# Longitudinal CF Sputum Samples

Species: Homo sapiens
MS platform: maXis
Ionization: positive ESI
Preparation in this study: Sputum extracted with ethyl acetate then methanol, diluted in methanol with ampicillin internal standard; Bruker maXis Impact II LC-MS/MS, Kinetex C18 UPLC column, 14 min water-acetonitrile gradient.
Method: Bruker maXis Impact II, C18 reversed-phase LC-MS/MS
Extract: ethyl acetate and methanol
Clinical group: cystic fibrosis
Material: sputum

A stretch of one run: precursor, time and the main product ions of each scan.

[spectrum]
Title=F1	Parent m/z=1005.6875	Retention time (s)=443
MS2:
184.073, 2.3
341.305, 5.9
464.312, 5.0
482.322, 22.6
483.327, 3.9
524.369, 100.0
525.372, 28.6
526.377, 4.8

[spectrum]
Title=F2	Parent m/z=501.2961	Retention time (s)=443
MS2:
120.960, 2.8
145.997, 5.2
163.148, 2.9
164.004, 3.8
176.991, 3.2
249.184, 3.8
291.233, 3.6
292.231, 3.8
341.307, 11.9
360.268, 3.0
361.269, 9.6
381.315, 3.7
440.666, 4.2
443.252, 6.2
461.264, 100.0
462.261, 10.6
477.236, 5.4
495.232, 5.8

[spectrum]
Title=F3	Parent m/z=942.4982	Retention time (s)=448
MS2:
168.065, 10.1
201.122, 8.5
204.087, 47.0
206.083, 8.6
274.091, 27.6
292.101, 25.8
341.300, 11.2
366.139, 100.0
367.138, 13.8
454.156, 13.0
520.508, 31.9
526.306, 9.2
573.794, 8.4
657.243, 46.3
658.246, 24.6
682.560, 8.5
704.554, 8.8
844.605, 8.6

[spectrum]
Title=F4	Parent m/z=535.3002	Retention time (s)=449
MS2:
115.035, 14.8
176.991, 45.5
195.002, 100.0
195.061, 6.8
225.107, 7.4
265.268, 16.7
269.040, 10.6
282.287, 7.1
307.252, 8.2
341.303, 50.7
342.303, 13.8
364.973, 9.1
381.292, 7.0
443.247, 17.4
459.212, 7.3
461.273, 8.3
517.282, 8.3
535.303, 50.1

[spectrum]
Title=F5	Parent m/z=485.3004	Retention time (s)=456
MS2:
120.963, 3.4
123.119, 3.5
145.993, 5.7
149.133, 3.9
176.992, 9.2
179.142, 2.9
194.995, 5.3
197.994, 3.9
216.062, 2.8
310.303, 4.3
341.306, 13.0
342.307, 5.3
388.435, 4.6
427.255, 14.0
428.257, 2.9
445.268, 100.0
446.276, 10.1
449.331, 3.3

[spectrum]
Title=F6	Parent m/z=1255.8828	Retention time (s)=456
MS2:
184.073, 14.3
204.087, 5.7
466.328, 100.0
467.332, 24.6
508.378, 9.8
509.415, 5.9
510.411, 5.8
548.526, 5.3
603.516, 5.9
604.535, 5.7
605.557, 31.8
606.554, 7.5
786.594, 13.5
788.614, 15.0
790.563, 22.0
791.562, 10.4
794.616, 5.8
816.584, 5.5

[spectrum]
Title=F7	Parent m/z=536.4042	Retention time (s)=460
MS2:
86.100, 3.3
104.106, 100.0
105.107, 6.7
124.997, 12.5
126.005, 4.3
184.073, 78.8
185.074, 8.4
186.080, 3.2
204.084, 3.4
214.961, 3.4
282.274, 3.8
284.291, 7.3
354.209, 3.0
393.341, 4.0
394.341, 5.0
518.393, 7.0
522.515, 4.6
536.407, 58.5

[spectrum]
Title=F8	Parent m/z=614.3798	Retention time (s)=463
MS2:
138.054, 100.0
139.057, 22.6
145.067, 9.6
168.063, 91.2
183.207, 10.5
186.077, 31.2
204.086, 53.7
252.271, 16.7
264.268, 93.9
265.273, 32.3
282.285, 12.0
366.140, 26.8
415.258, 9.2
502.497, 22.3
503.498, 15.9
520.511, 63.7
521.528, 24.6
522.530, 13.6

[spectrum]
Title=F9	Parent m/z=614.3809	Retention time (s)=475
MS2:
126.053, 7.4
138.054, 100.0
139.054, 5.2
144.063, 7.7
168.065, 60.5
186.076, 28.1
204.085, 39.9
205.089, 7.0
264.267, 71.2
265.272, 12.2
282.281, 13.9
366.138, 17.6
490.496, 6.9
502.500, 19.7
503.502, 9.5
504.516, 8.1
520.507, 46.5
521.514, 14.3

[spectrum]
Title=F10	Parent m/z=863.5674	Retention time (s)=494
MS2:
91.049, 5.3
113.098, 6.1
140.054, 5.5
184.073, 36.9
187.141, 6.2
264.264, 12.6
265.266, 15.8
282.280, 6.4
323.138, 6.6
387.303, 5.5
502.473, 8.3
520.474, 12.6
521.485, 9.2
601.530, 8.0
602.518, 7.4
603.532, 100.0
604.537, 38.3
605.546, 58.2

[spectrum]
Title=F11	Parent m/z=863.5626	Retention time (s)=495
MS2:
138.054, 11.8
184.074, 37.8
185.072, 9.7
237.081, 7.9
264.266, 7.6
265.252, 6.0
281.293, 6.3
317.067, 8.3
520.514, 10.8
521.471, 8.4
601.525, 18.6
602.524, 9.2
603.533, 100.0
604.536, 50.3
605.545, 47.3
606.547, 17.9
616.871, 6.0
842.511, 5.7

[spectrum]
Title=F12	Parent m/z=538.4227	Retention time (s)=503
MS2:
86.096, 15.3
104.105, 49.9
124.998, 28.4
181.025, 11.3
184.072, 100.0
185.080, 9.4
240.106, 10.7
254.289, 6.5
256.269, 7.4
266.278, 5.5
266.296, 5.1
267.283, 4.5
284.290, 17.1
504.674, 4.4
520.425, 5.1
522.521, 16.8
536.404, 9.1
538.423, 74.1

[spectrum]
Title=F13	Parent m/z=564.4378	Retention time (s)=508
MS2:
86.095, 9.1
104.105, 100.0
105.109, 7.0
125.000, 17.0
181.025, 3.6
184.071, 77.8
185.074, 5.7
562.419, 9.0
564.437, 62.7

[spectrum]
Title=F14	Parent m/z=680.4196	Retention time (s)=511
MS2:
125.001, 5.3
184.072, 100.0
203.187, 4.7
263.269, 3.9
264.271, 5.1
331.218, 5.4
379.242, 6.7
495.402, 18.3
496.395, 5.5
520.229, 4.6
536.501, 8.5
536.550, 4.5
537.501, 3.9
538.550, 5.8
551.343, 4.5
677.405, 6.3
678.468, 7.2
680.419, 84.2

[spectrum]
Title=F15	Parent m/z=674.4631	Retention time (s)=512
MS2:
171.114, 5.4
184.073, 100.0
208.017, 6.0
219.175, 8.2
259.175, 8.3
259.212, 5.0
260.174, 7.5
267.123, 25.9
323.183, 27.9
324.187, 12.1
415.175, 7.2
416.194, 6.4
435.196, 6.1
471.234, 5.6
472.237, 5.1
527.304, 7.1
545.440, 5.3
583.374, 6.7

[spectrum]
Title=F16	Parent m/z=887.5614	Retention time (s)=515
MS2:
105.077, 7.3
184.074, 45.8
207.224, 6.1
267.263, 19.9
283.018, 17.1
339.289, 16.0
341.304, 48.3
342.310, 8.9
395.317, 13.2
491.181, 5.9
625.506, 16.4
627.531, 100.0
628.540, 61.1
629.546, 47.1
630.544, 16.4
884.731, 6.4
885.735, 6.6
887.555, 7.9

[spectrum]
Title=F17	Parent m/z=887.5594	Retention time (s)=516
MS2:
184.071, 50.7
267.274, 9.3
269.218, 10.5
283.017, 24.4
339.286, 5.8
341.306, 20.1
342.307, 12.1
625.517, 17.7
626.527, 5.8
627.529, 100.0
628.541, 28.8
629.547, 84.8
630.548, 32.2
631.553, 11.4
884.743, 8.8
885.543, 6.0
885.572, 8.2
887.554, 5.5

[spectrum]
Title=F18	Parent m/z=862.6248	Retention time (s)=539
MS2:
127.132, 4.0
184.072, 100.0
185.075, 9.5
186.075, 10.5
315.195, 6.6
464.361, 3.7
601.517, 10.7
603.528, 20.1
604.539, 10.2
605.542, 7.0
666.472, 3.4
681.587, 4.3
744.600, 3.9
858.727, 3.3
859.587, 5.2
859.713, 7.6
860.621, 3.7
860.748, 3.3

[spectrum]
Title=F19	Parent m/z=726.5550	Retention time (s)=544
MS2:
146.981, 10.2
184.073, 23.5
337.274, 31.5
339.289, 41.1
361.273, 19.4
362.279, 5.2
363.286, 12.4
364.264, 7.8
390.276, 6.4
392.292, 9.2
542.491, 88.4
543.494, 33.6
544.498, 5.1
587.538, 8.2
666.482, 100.0
667.484, 39.5
668.486, 7.9
726.556, 17.7

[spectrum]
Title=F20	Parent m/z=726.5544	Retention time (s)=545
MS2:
146.981, 12.6
184.071, 23.6
337.273, 26.5
339.287, 46.3
340.295, 5.1
361.271, 14.8
362.277, 5.2
363.286, 11.7
364.260, 5.5
390.276, 5.9
392.289, 6.3
542.489, 93.8
543.490, 38.5
587.537, 14.5
666.482, 100.0
667.486, 37.0
668.490, 10.7
726.554, 18.0

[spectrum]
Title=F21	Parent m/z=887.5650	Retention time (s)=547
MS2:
104.104, 3.9
129.069, 2.8
135.144, 3.2
184.072, 100.0
185.072, 5.2
261.037, 3.3
283.020, 8.6
340.284, 2.8
341.298, 8.9
625.534, 9.0
626.518, 3.5
627.534, 21.0
628.534, 14.5
629.544, 17.8
630.556, 4.8
769.640, 3.0
783.622, 2.9
884.728, 6.7

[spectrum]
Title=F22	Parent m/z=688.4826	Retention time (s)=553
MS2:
117.093, 4.8
125.061, 4.6
166.125, 5.9
175.135, 4.8
184.073, 100.0
325.134, 4.2
367.280, 5.4
387.186, 4.9
389.264, 4.2
402.217, 4.2
415.265, 4.1
456.341, 4.2
547.460, 4.1
549.480, 4.7
550.492, 5.5
551.496, 5.8
681.474, 5.8
685.420, 6.3

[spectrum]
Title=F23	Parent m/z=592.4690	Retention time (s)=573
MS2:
86.095, 5.3
98.985, 2.5
104.105, 100.0
105.109, 8.2
124.999, 13.4
177.084, 5.1
181.021, 2.2
184.072, 89.0
184.105, 2.7
185.077, 5.1
309.189, 2.1
590.453, 3.4
592.471, 76.1

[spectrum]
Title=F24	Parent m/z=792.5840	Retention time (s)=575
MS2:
146.979, 2.0
184.072, 100.0
185.076, 7.6
605.549, 28.0
606.551, 13.0
607.557, 2.3
733.511, 5.5
734.520, 2.2
735.530, 3.4
788.605, 2.8
792.583, 4.7

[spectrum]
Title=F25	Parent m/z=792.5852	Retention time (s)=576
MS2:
146.980, 3.8
184.072, 100.0
185.076, 5.5
605.548, 18.2
606.552, 9.0
733.511, 10.8
734.515, 4.3
735.525, 7.0
788.606, 2.7
792.587, 9.4

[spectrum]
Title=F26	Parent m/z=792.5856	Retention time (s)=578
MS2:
146.982, 3.6
184.072, 100.0
185.076, 4.9
605.549, 20.2
606.552, 7.9
733.515, 9.6
734.517, 3.2
735.527, 7.4
788.610, 2.4
792.588, 9.5

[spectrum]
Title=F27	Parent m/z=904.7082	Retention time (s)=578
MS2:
117.112, 2.9
177.108, 2.3
184.073, 100.0
185.075, 15.5
186.077, 3.6
283.023, 2.8
303.152, 2.1
317.062, 2.2
574.347, 2.4
587.566, 2.1
627.533, 3.8
628.534, 2.5
629.558, 2.9
843.613, 6.4
900.683, 3.1
901.695, 4.5
902.708, 4.8
904.715, 5.9

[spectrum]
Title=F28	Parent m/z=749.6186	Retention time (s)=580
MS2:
184.072, 100.0
185.075, 10.5
186.077, 3.2
361.272, 6.2
605.549, 10.4
606.551, 5.6
746.606, 5.1
747.604, 2.8

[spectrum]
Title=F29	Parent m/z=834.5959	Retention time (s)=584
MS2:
184.073, 100.0
185.075, 5.7
236.235, 17.6
254.245, 4.0
264.268, 38.9
265.272, 4.8
282.277, 6.1
361.271, 8.2
362.279, 3.9
462.468, 4.9
474.465, 12.6
475.469, 5.6
492.476, 64.4
493.480, 25.7
494.491, 3.8
816.584, 10.2
817.587, 4.2
834.603, 7.6

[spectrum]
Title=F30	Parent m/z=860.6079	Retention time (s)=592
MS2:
184.072, 100.0
185.075, 8.7
186.075, 4.1
250.259, 4.1
262.252, 50.7
263.254, 4.7
280.271, 8.7
385.275, 4.4
488.474, 4.9
500.475, 9.3
518.490, 47.9
519.491, 18.5
520.496, 4.5
536.502, 3.8
842.595, 14.2
843.586, 5.2
856.711, 12.9
857.712, 12.4

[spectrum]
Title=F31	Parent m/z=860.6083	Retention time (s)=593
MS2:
184.072, 100.0
185.075, 9.3
250.253, 4.6
262.252, 57.1
263.257, 6.6
280.264, 8.4
387.284, 3.2
488.481, 7.7
500.482, 13.6
501.483, 6.5
518.491, 79.2
519.495, 29.9
520.507, 3.5
842.601, 14.2
843.608, 8.5
856.710, 5.7
857.723, 6.3
858.721, 7.6

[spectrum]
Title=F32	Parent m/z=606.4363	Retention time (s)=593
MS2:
149.093, 13.7
217.125, 19.2
235.134, 29.7
258.149, 48.3
276.159, 100.0
277.163, 21.3
294.164, 12.8
304.153, 19.2
322.167, 50.6
323.167, 14.8
336.177, 63.3
364.173, 15.3
382.194, 15.0
434.290, 73.6
435.296, 20.3
448.306, 23.9
494.313, 31.2
606.443, 51.3

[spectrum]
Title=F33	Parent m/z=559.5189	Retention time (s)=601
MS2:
270.161, 9.8
303.181, 6.5
311.288, 29.4
313.300, 5.3
329.207, 6.6
486.390, 8.3
557.437, 57.0
559.520, 100.0

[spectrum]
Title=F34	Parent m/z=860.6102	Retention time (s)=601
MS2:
184.072, 100.0
185.077, 18.0
186.079, 5.4
262.256, 6.8
264.275, 3.1
265.276, 3.1
361.267, 3.0
389.292, 4.2
500.494, 3.5
518.488, 8.4
519.497, 4.8
603.530, 3.4
674.538, 2.9
842.592, 2.5
856.712, 8.6
857.555, 3.0
857.713, 10.3
860.613, 6.0

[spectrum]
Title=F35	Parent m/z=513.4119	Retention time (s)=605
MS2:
102.089, 4.7
223.094, 4.5
240.052, 4.8
256.260, 19.4
283.224, 3.8
283.268, 18.2
284.260, 6.8
513.410, 100.0

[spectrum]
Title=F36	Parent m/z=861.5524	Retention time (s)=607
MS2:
146.975, 3.5
184.072, 100.0
185.075, 10.1
389.305, 4.2
415.173, 11.2
471.243, 15.1
472.237, 10.1
527.297, 36.3
527.377, 4.3
528.303, 11.1
563.227, 14.7
564.229, 3.9
581.239, 9.7
619.291, 4.5
637.297, 3.5
655.579, 3.4
857.713, 8.9
858.739, 5.6

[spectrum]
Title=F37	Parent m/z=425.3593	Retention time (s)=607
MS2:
95.085, 9.1
101.056, 7.7
132.996, 6.6
134.992, 6.5
156.955, 6.8
189.163, 7.4
215.090, 5.5
406.817, 6.1
420.264, 7.4
425.358, 100.0

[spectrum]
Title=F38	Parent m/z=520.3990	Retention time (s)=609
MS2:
121.101, 6.5
149.097, 9.5
163.108, 19.6
184.073, 19.8
190.118, 10.2
191.108, 25.9
208.059, 8.0
208.136, 12.0
209.115, 9.2
232.132, 14.1
250.143, 81.0
251.138, 16.2
278.138, 27.1
296.145, 22.7
380.180, 7.5
408.280, 22.7
409.272, 12.0
520.398, 100.0

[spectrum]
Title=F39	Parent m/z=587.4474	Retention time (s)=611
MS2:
104.105, 6.8
109.100, 8.2
139.080, 6.1
165.052, 9.8
177.086, 100.0
178.090, 17.6
193.042, 13.5
193.089, 7.3
193.118, 49.9
195.057, 6.3
211.057, 8.6
213.077, 6.8
265.169, 6.3
300.310, 6.3
309.202, 22.6
325.248, 7.0
337.229, 7.8
470.347, 6.6

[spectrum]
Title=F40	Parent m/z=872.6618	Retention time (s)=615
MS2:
86.094, 3.2
115.076, 4.6
146.982, 8.3
183.932, 3.8
184.072, 100.0
199.135, 3.5
353.207, 3.1
543.383, 3.1
808.577, 5.2
812.569, 5.2
813.573, 5.9
814.587, 3.6
815.599, 3.6
817.609, 7.9
851.655, 3.3
870.582, 7.2
870.640, 10.9
872.659, 11.3

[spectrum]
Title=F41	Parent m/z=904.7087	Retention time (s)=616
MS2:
184.073, 100.0
184.110, 5.2
185.068, 8.4
203.182, 5.6
290.082, 5.5
308.161, 4.6
311.289, 6.1
333.151, 5.4
627.530, 4.6
629.584, 4.4
834.590, 4.0
884.480, 4.6
900.676, 6.3
902.691, 6.5
902.759, 6.2

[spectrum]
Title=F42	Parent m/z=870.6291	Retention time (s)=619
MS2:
115.070, 6.5
118.068, 6.6
125.001, 5.3
177.109, 14.4
184.072, 100.0
222.122, 6.8
233.173, 6.6
443.342, 7.2
683.592, 4.9
688.588, 4.9
723.502, 6.6
809.578, 5.4
811.553, 5.3
812.568, 7.8
813.557, 7.9
870.617, 19.8

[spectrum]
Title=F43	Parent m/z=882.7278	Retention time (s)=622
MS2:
86.096, 4.4
136.117, 2.4
146.984, 2.8
184.072, 100.0
185.075, 13.2
186.075, 3.1
319.301, 2.7
425.240, 3.3
538.529, 4.1
549.487, 2.8
556.533, 6.1
760.600, 2.9
819.622, 4.9
878.691, 6.7
878.761, 2.6
879.711, 4.5
880.715, 10.7
882.730, 10.5

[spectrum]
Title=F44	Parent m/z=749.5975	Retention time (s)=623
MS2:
184.072, 100.0
185.075, 8.1
186.077, 2.2
361.272, 11.5
389.305, 5.8
605.553, 11.3
606.554, 11.0
607.551, 2.5
611.538, 4.0
746.607, 3.7
747.612, 2.9

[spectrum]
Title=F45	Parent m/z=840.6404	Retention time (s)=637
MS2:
98.980, 7.1
146.984, 8.6
162.955, 7.7
184.072, 100.0
185.077, 19.3
269.220, 5.7
337.281, 5.7
474.352, 8.3
577.518, 6.9
578.553, 6.9
616.447, 7.1
680.484, 6.1
695.638, 6.2
785.527, 8.5
836.612, 5.9
837.629, 6.6
838.622, 11.9
840.641, 8.7

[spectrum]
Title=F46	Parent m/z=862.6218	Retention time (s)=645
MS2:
146.979, 8.2
184.071, 60.6
208.002, 10.4
264.268, 100.0
265.268, 18.0
282.274, 13.1
502.489, 15.5
503.494, 7.6
504.519, 13.5
520.508, 97.0
521.519, 13.1
678.541, 9.1
682.569, 11.0
776.484, 8.4
844.610, 12.9
845.612, 15.2
860.615, 9.1
862.627, 12.9

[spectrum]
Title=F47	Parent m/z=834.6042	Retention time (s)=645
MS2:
120.961, 5.3
146.978, 21.0
183.113, 5.4
184.073, 100.0
185.080, 11.4
361.274, 28.0
467.255, 7.3
650.582, 6.1
651.537, 8.0
652.536, 7.3
653.577, 9.1
654.532, 8.3
694.620, 7.0
775.514, 11.8
775.585, 10.0
776.523, 9.1
830.703, 9.0
834.599, 35.4

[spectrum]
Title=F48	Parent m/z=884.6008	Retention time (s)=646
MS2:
124.996, 7.2
139.073, 6.9
184.074, 100.0
185.077, 5.6
215.139, 7.2
233.183, 6.6
538.515, 4.6
592.458, 6.7
734.566, 5.4
746.634, 4.8
757.524, 4.6
881.725, 7.6
882.619, 6.4
884.602, 67.9

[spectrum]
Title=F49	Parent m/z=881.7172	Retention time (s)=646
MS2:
145.046, 7.1
184.072, 100.0
184.146, 5.3
185.080, 7.9
488.254, 4.7
518.487, 14.6
519.485, 4.9
537.499, 7.1
538.504, 5.5
581.427, 5.3
699.817, 4.6
812.516, 4.7
818.603, 5.8
821.638, 6.2
866.703, 5.5
878.704, 13.8
879.704, 4.9
881.730, 7.4

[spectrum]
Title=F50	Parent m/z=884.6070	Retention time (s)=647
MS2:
184.074, 41.1
185.073, 5.3
186.078, 5.9
247.167, 6.8
271.244, 5.9
319.160, 5.1
629.563, 4.8
806.588, 5.4
825.514, 5.6
882.724, 7.1
884.605, 100.0

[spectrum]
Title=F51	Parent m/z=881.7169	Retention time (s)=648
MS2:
124.995, 2.6
180.047, 2.8
184.072, 100.0
185.075, 13.2
186.078, 3.1
227.201, 2.6
252.265, 3.2
417.252, 2.8
518.491, 3.3
538.514, 2.4
544.251, 3.7
695.603, 2.6
734.576, 2.3
753.524, 3.3
821.651, 2.3
877.669, 2.7
878.703, 11.4
879.690, 4.1

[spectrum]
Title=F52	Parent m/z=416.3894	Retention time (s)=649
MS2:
94.036, 5.3
149.135, 4.5
150.090, 17.4
151.094, 8.9
184.071, 5.3
247.217, 4.5
395.390, 4.9
416.385, 100.0

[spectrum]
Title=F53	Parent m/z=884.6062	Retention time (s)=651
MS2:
134.096, 2.4
184.072, 21.8
201.001, 2.0
241.949, 2.1
295.974, 2.6
388.298, 2.7
477.303, 1.9
843.982, 1.9
879.683, 2.4
880.716, 1.9
882.590, 2.0
884.606, 100.0

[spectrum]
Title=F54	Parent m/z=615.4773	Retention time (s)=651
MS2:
104.104, 4.3
177.086, 100.0
177.141, 4.6
178.088, 14.3
193.119, 46.3
194.120, 7.5
207.130, 3.7
209.145, 4.6
249.145, 7.0
250.150, 3.6
265.174, 3.4
265.209, 4.8
309.206, 33.6
310.200, 4.4
312.319, 4.2
337.233, 22.9
338.236, 3.6
469.345, 13.5

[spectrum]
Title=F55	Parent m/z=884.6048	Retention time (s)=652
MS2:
184.072, 29.0
327.177, 2.7
377.282, 3.7
383.178, 2.9
703.564, 3.0
816.626, 3.0
825.571, 3.7
880.685, 3.5
882.600, 2.7
882.728, 4.0
884.605, 100.0

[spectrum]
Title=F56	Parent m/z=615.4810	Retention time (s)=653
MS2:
177.088, 100.0
178.091, 15.4
192.096, 6.4
193.122, 19.2
194.129, 9.4
238.224, 6.0
266.283, 5.0
309.201, 22.1
337.154, 6.1
337.233, 28.6
338.230, 4.4
412.235, 4.6
469.350, 34.5
470.342, 6.8
497.386, 6.8
612.596, 6.3
613.431, 5.0

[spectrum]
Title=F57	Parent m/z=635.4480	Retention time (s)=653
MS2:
184.072, 6.1
268.301, 23.7
269.307, 11.6
286.321, 8.9
353.188, 6.2
367.328, 7.5
389.187, 8.2
392.705, 5.1
443.394, 5.8
616.639, 18.9
617.655, 9.6
633.334, 6.1
633.438, 32.6
635.448, 100.0

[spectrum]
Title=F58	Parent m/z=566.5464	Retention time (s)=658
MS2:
236.233, 7.1
252.271, 9.7
252.302, 3.5
264.267, 100.0
265.273, 27.8
268.302, 3.3
282.283, 10.2
283.278, 4.9
284.299, 3.2
328.333, 2.8
427.981, 2.7
530.526, 4.0
564.593, 4.7

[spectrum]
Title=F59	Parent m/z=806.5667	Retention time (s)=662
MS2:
146.980, 60.3
164.992, 9.1
184.071, 100.0
185.074, 13.4
362.276, 6.7
601.519, 17.2
603.529, 9.7
604.538, 7.1
623.502, 52.3
624.505, 24.5
625.515, 32.3
626.512, 9.0
747.496, 53.9
748.502, 25.6
749.502, 36.9
750.515, 16.2
751.519, 28.2
806.568, 84.6

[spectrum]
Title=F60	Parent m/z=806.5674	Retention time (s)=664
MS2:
109.099, 9.4
146.981, 62.7
164.992, 6.1
184.072, 100.0
601.527, 15.2
602.522, 9.6
603.528, 13.2
623.498, 41.7
624.500, 30.1
625.513, 25.8
626.513, 9.5
627.531, 10.5
747.496, 56.2
748.500, 12.6
749.506, 43.4
750.512, 9.4
751.522, 10.1
806.568, 89.7
